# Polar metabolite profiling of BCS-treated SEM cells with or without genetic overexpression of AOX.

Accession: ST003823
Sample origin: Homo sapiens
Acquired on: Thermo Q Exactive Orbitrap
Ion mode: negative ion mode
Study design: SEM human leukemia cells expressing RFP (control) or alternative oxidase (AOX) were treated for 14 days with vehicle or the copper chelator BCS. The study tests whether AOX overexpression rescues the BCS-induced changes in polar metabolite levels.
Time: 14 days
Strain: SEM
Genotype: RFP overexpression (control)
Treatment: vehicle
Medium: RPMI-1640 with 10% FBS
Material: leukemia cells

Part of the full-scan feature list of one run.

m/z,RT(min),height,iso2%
258.010,4.14,4.8e6,-
153.992,4.15,1.3e7,-
126.968,4.15,8.9e6,-
306.967,4.15,2.0e6,-
153.988,4.17,1.7e6,-
197.481,4.17,1.5e6,-
87.996,4.20,2.0e6,-
171.988,4.24,4.9e6,-
94.996,4.24,2.7e6,-
246.985,4.24,1.7e6,-
202.987,4.24,1.4e6,-
87.996,4.27,2.6e6,-
106.996,4.27,2.1e6,-
395.187,4.29,1.9e6,-
122.991,4.29,3.8e7,-
394.987,4.29,5.7e6,-
123.999,4.29,2.8e6,-
262.984,4.29,1.8e6,-
212.018,4.29,1.4e6,-
175.486,4.29,1.4e6,-
258.000,4.32,5.2e6,-
394.762,4.32,2.6e6,-
153.988,4.34,2.0e6,-
395.020,4.36,6.5e6,-
257.866,4.37,2.4e6,-
257.937,4.39,1.4e6,-
168.984,4.39,7.1e6,-
257.963,4.39,4.5e6,-
395.008,4.41,4.7e6,-
138.988,4.41,3.2e6,-
87.996,4.41,3.0e6,-
206.990,4.41,1.8e6,-
395.000,4.44,4.2e6,-
168.045,4.44,1.6e6,-
140.990,4.46,1.4e6,-
87.996,4.49,3.7e6,-
258.088,4.49,3.6e6,-
174.984,4.51,9.2e6,-
154.985,4.51,9.0e6,-
124.994,4.51,7.7e6,-
